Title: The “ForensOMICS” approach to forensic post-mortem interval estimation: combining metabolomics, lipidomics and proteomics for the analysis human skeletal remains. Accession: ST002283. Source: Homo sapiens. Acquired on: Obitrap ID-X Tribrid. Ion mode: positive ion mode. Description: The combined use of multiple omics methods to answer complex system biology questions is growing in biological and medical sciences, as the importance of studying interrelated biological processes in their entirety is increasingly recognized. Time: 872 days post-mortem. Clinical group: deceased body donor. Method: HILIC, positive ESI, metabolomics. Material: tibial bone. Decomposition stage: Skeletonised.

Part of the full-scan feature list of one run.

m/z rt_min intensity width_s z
498.3789 1.77 4.0e5 9 -
118.0648 1.77 1.9e5 4 -
558.4585 1.78 6.1e5 7 -
521.3462 1.78 4.9e5 6 -
247.2413 1.78 4.5e5 6 -
299.2480 1.78 4.2e5 9 -
393.2997 1.78 4.0e5 7 -
746.5243 1.78 3.8e5 5 -
307.2469 1.78 3.6e5 3 -
482.3854 1.78 3.6e5 5 -
235.2051 1.78 3.5e5 19 -
524.3938 1.78 3.0e5 4 -
144.9817 1.78 2.6e5 3 -
746.5889 1.79 6.1e5 4 -
620.4503 1.79 5.9e5 8 -
616.4779 1.79 5.5e5 9 -
540.4462 1.79 5.4e5 5 -
654.4555 1.79 5.1e5 8 1
255.2313 1.79 4.5e5 6 -
381.3191 1.79 4.5e5 7 -
139.1114 1.79 4.3e5 10 -
702.4971 1.79 4.2e5 6 -
487.3600 1.79 4.2e5 5 -
334.2370 1.79 4.2e5 8 -
399.3084 1.79 4.2e5 4 -
421.3309 1.79 4.1e5 9 -
465.3569 1.79 4.1e5 9 -
378.2641 1.79 4.0e5 7 -
628.3836 1.79 3.9e5 4 -
414.3574 1.79 3.9e5 4 -
512.3940 1.79 3.4e5 8 -
454.3526 1.79 3.3e5 9 -
435.3463 1.80 4.8e5 9 -
296.2577 1.80 4.5e5 5 -
336.2525 1.80 4.5e5 5 -
472.3633 1.80 4.1e5 9 -
672.4090 1.80 4.1e5 5 -
533.4549 1.80 3.9e5 3 -
401.3415 1.80 3.5e5 6 -
493.3506 1.80 3.4e5 6 -
583.4549 1.80 3.1e5 3 -
370.2953 1.80 3.0e5 23 -
294.2420 1.80 3.0e5 4 -
716.4357 1.81 5.7e5 5 -
532.3837 1.81 4.1e5 2 -
495.3673 1.81 3.9e5 7 -
161.1321 1.81 3.7e5 12 -
488.3581 1.81 3.7e5 8 -
523.3612 1.81 3.6e5 5 -
465.3203 1.81 3.2e5 15 -
512.3573 1.81 2.7e5 9 -
481.3519 1.82 4.1e5 9 -
486.3419 1.83 3.1e5 6 -
649.4638 1.83 2.6e5 6 -
284.2214 1.84 6.3e5 6 -
294.2054 1.84 5.7e5 6 -
382.2951 1.84 5.6e5 7 -
413.3086 1.84 5.6e5 9 -
185.1167 1.84 5.4e5 8 -
618.4347 1.84 5.3e5 11 -
293.2210 1.84 5.3e5 4 -
394.2602 1.84 5.3e5 6 -
383.2792 1.84 5.0e5 5 -
320.2211 1.84 4.8e5 6 -
380.2794 1.84 4.7e5 8 -
556.3830 1.84 4.7e5 8 -
672.5245 1.84 4.5e5 3 -
343.2267 1.84 4.5e5 14 -
364.2462 1.84 4.4e5 6 -
151.1114 1.84 4.4e5 11 -
453.3207 1.84 4.4e5 8 -
193.1582 1.84 4.3e5 6 -
588.4313 1.84 4.2e5 11 -
690.4772 1.84 4.1e5 5 -
760.5761 1.84 3.6e5 5 -
849.5167 1.84 3.6e5 4 -
678.4773 1.84 3.6e5 3 -
147.1165 1.84 3.3e5 5 -
235.1686 1.84 3.2e5 3 -
280.2628 1.84 3.1e5 3 -
392.2454 1.84 3.1e5 7 -
434.2890 1.84 3.1e5 5 -
289.1790 1.84 2.7e5 3 -
479.3359 1.84 2.6e5 5 -
282.2419 1.84 2.3e5 6 -
450.3288 1.85 6.4e5 6 -
462.3212 1.85 6.3e5 11 -
442.3524 1.85 6.2e5 5 -
909.6458 1.85 6.1e5 4 -
498.3427 1.85 5.1e5 7 -
414.2848 1.85 5.0e5 5 -
245.2258 1.85 4.6e5 15 -
423.3100 1.85 4.2e5 7 -
716.5498 1.85 4.1e5 5 -
497.3814 1.85 4.0e5 6 -
280.1896 1.85 3.7e5 8 -
463.3415 1.85 3.6e5 9 -
616.4198 1.85 3.4e5 3 -
722.5044 1.85 3.4e5 3 -
479.3725 1.85 3.3e5 6 -
474.8629 1.85 3.3e5 4 -
165.1270 1.85 3.3e5 10 -
208.1327 1.85 3.1e5 7 -
211.1688 1.85 3.0e5 8 -
386.2902 1.85 2.9e5 9 -
436.3049 1.85 2.8e5 5 -
546.3991 1.85 2.8e5 6 -
652.4404 1.85 2.6e5 6 -
422.2898 1.85 2.5e5 8 -
496.3636 1.85 2.5e5 9 -
476.3367 1.85 2.3e5 5 -
435.3101 1.86 5.6e5 5 -
473.3630 1.86 4.2e5 8 -
672.4664 1.86 4.2e5 10 -
441.3205 1.86 2.8e5 8 -
790.5860 1.88 6.0e5 3 -
936.5659 1.88 5.6e5 4 1
408.3105 1.88 5.1e5 14 -
612.3733 1.88 4.9e5 3 -
480.3320 1.88 4.9e5 10 -
489.3576 1.88 4.3e5 9 -
518.8892 1.88 4.1e5 6 -
568.3464 1.88 3.9e5 4 -
268.1901 1.88 3.7e5 7 -
360.2379 1.88 3.4e5 8 -
270.2058 1.88 2.6e5 15 -
282.2503 1.88 6.2e5 8 -
414.3576 1.88 5.0e5 3 -
415.3236 1.88 4.7e5 6 -
292.1983 1.88 4.4e5 15 -
228.1953 1.88 4.2e5 4 -
627.4800 1.88 4.0e5 8 -
183.1375 1.88 4.0e5 7 -
482.8596 1.88 3.6e5 4 -
276.2034 1.88 3.5e5 12 -
330.2354 1.88 3.0e5 7 -
121.1008 1.88 3.0e5 9 -
380.3371 1.88 2.7e5 3 -
460.2514 1.88 2.6e5 3 -
265.2157 1.88 2.2e5 8 -
171.1488 1.89 2.8e5 3 -
249.1844 1.90 4.3e5 14 -
570.9113 1.90 2.8e5 7 -
199.1688 1.90 2.1e5 4 -
521.3265 1.91 3.4e5 7 -
526.8864 1.91 3.3e5 3 -
504.8737 1.91 3.2e5 4 -
227.1273 1.91 3.1e5 5 -
562.9144 1.92 3.9e5 6 -
424.3053 1.93 6.3e5 2 -
776.5713 1.93 6.0e5 2 -
344.2792 1.93 5.8e5 7 -
430.3157 1.93 5.5e5 4 -
384.2746 1.93 5.2e5 4 -
368.2797 1.93 5.1e5 3 -
820.5984 1.93 4.6e5 4 -
273.1844 1.93 4.6e5 7 -
386.2538 1.93 4.4e5 7 -
532.3835 1.93 4.2e5 4 -
543.3392 1.93 4.1e5 5 2
470.3479 1.93 4.1e5 4 -
587.8672 1.93 4.0e5 6 -
298.2366 1.93 3.7e5 12 -
382.3316 1.93 3.7e5 2 -
565.8543 1.93 3.5e5 5 -
469.3153 1.93 3.5e5 12 -
430.2795 1.93 3.4e5 6 -
426.2848 1.93 3.4e5 12 -
169.1219 1.93 3.3e5 15 -
298.2007 1.93 3.3e5 8 -
336.2526 1.93 3.2e5 6 -
548.8991 1.93 3.2e5 4 -
521.3838 1.93 3.2e5 4 -
257.1743 1.93 3.1e5 6 -
454.3162 1.93 3.0e5 6 -
254.1746 1.93 3.0e5 7 -
424.3632 1.93 2.6e5 2 -
297.2334 1.93 2.5e5 7 -
349.1996 1.93 2.2e5 8 -
334.2371 1.93 2.2e5 3 -
376.2843 1.93 2.1e5 7 -
299.2003 1.93 2.1e5 4 -
181.1582 1.93 2.1e5 4 -
400.3056 1.94 6.3e5 11 -
536.9039 1.94 5.7e5 6 -
312.2160 1.94 5.1e5 10 -
412.2693 1.94 4.5e5 9 -
400.3419 1.94 4.2e5 9 -
390.3002 1.94 3.6e5 4 -
274.1797 1.94 3.5e5 6 -
497.3467 1.94 3.2e5 8 -
356.2429 1.94 3.0e5 11 -
565.3523 1.94 2.9e5 6 -
650.9671 1.95 6.0e5 8 -
606.9407 1.95 4.5e5 7 -
628.9544 1.95 4.1e5 7 2
442.2951 1.95 3.6e5 3 -
564.0703 1.95 3.1e5 4 -
673.4813 1.95 3.0e5 10 -
364.2842 1.95 2.7e5 8 -
478.3158 1.95 2.4e5 3 -
609.3799 1.95 2.3e5 8 -
285.2055 1.95 2.1e5 12 -
354.2273 1.96 3.8e5 7 -
822.5730 1.96 2.7e5 3 -
167.1063 1.96 2.4e5 14 -
879.6105 1.97 5.9e5 4 2
876.5297 1.97 4.1e5 7 1
902.6261 1.97 3.9e5 2 -
592.9254 1.97 3.0e5 6 -
453.3683 1.97 2.3e5 4 -
144.9818 1.97 2.3e5 13 -
302.1744 1.97 2.0e5 4 -
607.0938 1.98 5.1e5 4 -
430.3309 1.98 4.8e5 3 -
593.0874 1.98 3.8e5 5 -
626.4691 1.98 3.8e5 15 -
583.4088 1.98 3.6e5 5 -
901.6247 1.98 3.3e5 4 -
458.3108 1.98 3.1e5 11 -
614.9395 1.98 2.7e5 7 -
565.9112 1.98 2.1e5 3 -
481.3521 1.98 2.0e5 3 -
397.2585 1.98 1.9e5 5 -
255.1588 1.98 1.8e5 2 -
328.1903 1.98 1.5e5 4 -
672.9808 1.99 4.2e5 4 1
587.3654 1.99 4.1e5 7 -
271.2263 1.99 3.8e5 8 -
346.2123 1.99 2.0e5 5 -
456.3318 1.99 2.0e5 6 -
380.2418 1.99 1.6e5 4 -
694.9927 2.00 6.2e5 4 -
278.1745 2.00 4.4e5 9 -
844.0839 2.00 3.8e5 5 -
469.2956 2.00 3.2e5 6 -
587.9242 2.00 2.7e5 3 -
388.2691 2.00 2.1e5 3 -
209.1532 2.00 2.0e5 4 -
675.4188 2.00 1.6e5 5 -
361.2945 2.01 4.4e5 7 -
446.3263 2.01 4.0e5 4 -
279.0928 2.01 2.7e5 9 -
199.1800 2.01 1.7e5 10 -
252.2033 2.01 1.6e5 3 -
251.1847 2.02 6.4e5 6 -
410.2559 2.02 4.1e5 9 -
504.3525 2.02 3.8e5 11 -
636.9519 2.02 3.7e5 5 -
658.9653 2.02 3.2e5 5 -
523.3237 2.02 2.7e5 8 -
327.0076 2.02 1.6e5 7 -
717.0062 2.02 4.2e5 4 -
343.2839 2.02 3.8e5 8 -
476.2460 2.02 2.9e5 11 -
341.2685 2.02 2.4e5 7 -
631.3911 2.02 2.1e5 5 -
366.2275 2.02 1.7e5 4 -
284.2214 2.02 1.7e5 7 -
631.4495 2.03 4.1e5 4 -
440.3005 2.03 2.5e5 5 -
316.2113 2.03 2.2e5 7 -
740.0236 2.03 1.9e5 5 -
147.1165 2.03 1.7e5 9 -
450.2844 2.03 1.2e5 5 -
685.4844 2.04 6.0e5 2 -
491.3086 2.04 5.7e5 5 2
513.3209 2.04 4.9e5 5 2
680.9778 2.04 4.8e5 3 -
665.4589 2.04 4.5e5 9 -
330.2056 2.04 3.4e5 5 -
359.2790 2.04 3.3e5 8 -
265.1795 2.04 3.0e5 6 -
381.2631 2.04 3.0e5 18 -
369.2267 2.04 2.8e5 8 -
483.3499 2.04 2.7e5 5 -
476.3036 2.04 2.6e5 8 -
865.5945 2.04 2.6e5 6 -
654.4628 2.04 2.4e5 2 -
332.2211 2.04 2.3e5 4 -
304.1901 2.04 2.0e5 5 -
274.2007 2.05 5.0e5 5 -
306.2421 2.05 3.9e5 5 -
370.2046 2.05 2.8e5 8 -
428.2795 2.05 2.3e5 7 -
354.3000 2.05 1.7e5 5 -
425.3371 2.06 6.1e5 3 -
535.3343 2.06 5.3e5 4 2
542.7165 2.06 5.1e5 2 3
259.1899 2.06 4.5e5 3 -
163.1477 2.06 2.1e5 6 -
343.2673 2.06 1.2e5 4 -
675.4757 2.07 5.0e5 4 2
528.0421 2.07 5.0e5 5 3
371.2426 2.07 2.5e5 7 -
683.4694 2.08 6.0e5 4 -
257.1741 2.08 5.9e5 3 -
320.1851 2.08 5.6e5 6 -
697.4891 2.08 5.2e5 4 2
221.1532 2.08 4.7e5 6 -
339.2274 2.08 4.5e5 9 -
557.3915 2.08 4.0e5 4 -
435.2852 2.08 3.8e5 3 -
644.4800 2.08 3.8e5 11 -
264.1589 2.08 2.9e5 3 -
347.2245 2.08 2.9e5 7 -
684.4159 2.08 2.8e5 3 -
321.2166 2.08 2.8e5 7 -
587.4500 2.08 2.8e5 7 -
375.2175 2.08 2.4e5 12 -
686.4883 2.08 2.4e5 3 -
805.0584 2.08 2.1e5 3 -
490.3357 2.08 2.0e5 5 -
309.2161 2.08 2.0e5 7 -
185.1168 2.09 6.3e5 7 -
572.0677 2.09 4.8e5 3 -
557.3470 2.09 4.2e5 4 2
720.0026 2.09 2.3e5 3 -
329.0047 2.09 1.6e5 5 -
437.3371 2.11 5.8e5 5 1
579.3609 2.11 5.2e5 3 2
587.0796 2.11 3.4e5 5 -
741.5144 2.11 2.8e5 3 2
377.3092 2.11 2.2e5 5 -
601.3737 2.12 5.5e5 3 -
322.2370 2.12 5.2e5 14 -
623.3866 2.12 4.7e5 3 -
411.3216 2.12 4.5e5 5 -
435.3217 2.12 3.8e5 5 -
506.3837 2.12 3.6e5 4 -
118.0649 2.12 2.6e5 7 -
351.2272 2.12 2.6e5 5 -
161.1321 2.12 2.6e5 14 -
165.1271 2.12 2.5e5 10 -
562.7244 2.12 2.5e5 2 -
785.5413 2.12 2.3e5 2 -
380.2795 2.12 2.0e5 11 -
197.1532 2.12 1.9e5 4 -
243.2102 2.13 5.5e5 4 -
400.2691 2.13 5.2e5 5 -
198.1485 2.13 4.8e5 6 -
123.1165 2.13 4.6e5 5 -
601.4177 2.13 4.1e5 5 3
442.3158 2.13 3.2e5 7 -
560.4300 2.13 3.1e5 7 -
478.3523 2.13 2.3e5 7 -
260.1850 2.13 2.1e5 3 -
409.3059 2.14 6.2e5 3 -
577.4007 2.14 2.6e5 3 -
344.2428 2.15 6.0e5 6 -
332.2213 2.15 5.0e5 5 -
209.1532 2.15 4.7e5 5 -
223.1688 2.15 4.7e5 12 -
444.3107 2.15 4.5e5 5 -
616.0934 2.15 4.0e5 2 -
572.4015 2.15 4.0e5 5 -
332.2508 2.15 4.0e5 13 -
141.1270 2.15 3.1e5 4 -
618.4343 2.15 2.3e5 5 -
442.2952 2.15 2.3e5 3 -
603.4443 2.15 2.3e5 6 -
334.2001 2.15 2.0e5 6 -
280.1901 2.16 6.1e5 6 -
379.2956 2.16 4.5e5 3 -
414.2850 2.16 3.7e5 7 -
416.3005 2.16 3.6e5 6 -
237.1480 2.16 3.6e5 8 -
366.2638 2.16 3.2e5 10 -
439.2773 2.16 3.2e5 3 -
250.1432 2.16 2.4e5 5 -
281.1740 2.16 2.2e5 6 -
382.2953 2.16 2.1e5 3 -
408.2738 2.16 2.0e5 4 -
622.4657 2.16 2.0e5 11 -
121.1009 2.16 2.0e5 20 -
358.2223 2.16 1.9e5 9 -
125.0958 2.16 1.9e5 10 -
171.1012 2.17 6.0e5 4 -
507.3667 2.17 6.0e5 2 -
336.2247 2.17 5.6e5 6 -
170.1171 2.17 5.6e5 3 -
149.1321 2.17 5.5e5 5 -
312.2159 2.17 5.3e5 6 -
177.1270 2.17 4.9e5 7 -
394.2950 2.17 4.8e5 3 -
355.2582 2.17 4.6e5 3 -
334.2370 2.17 4.4e5 3 -
396.2743 2.17 4.3e5 5 -
139.1114 2.17 4.3e5 10 -
376.2481 2.17 4.1e5 7 -
193.1219 2.17 4.0e5 6 -
374.2534 2.17 3.9e5 4 -
423.3217 2.17 3.6e5 4 -
310.2002 2.17 3.6e5 6 -
190.1433 2.17 3.5e5 3 -
318.2267 2.17 3.5e5 5 -
137.0958 2.17 3.4e5 5 -
400.3055 2.17 3.3e5 3 -
407.2536 2.17 3.0e5 3 -
386.2535 2.17 2.7e5 5 -
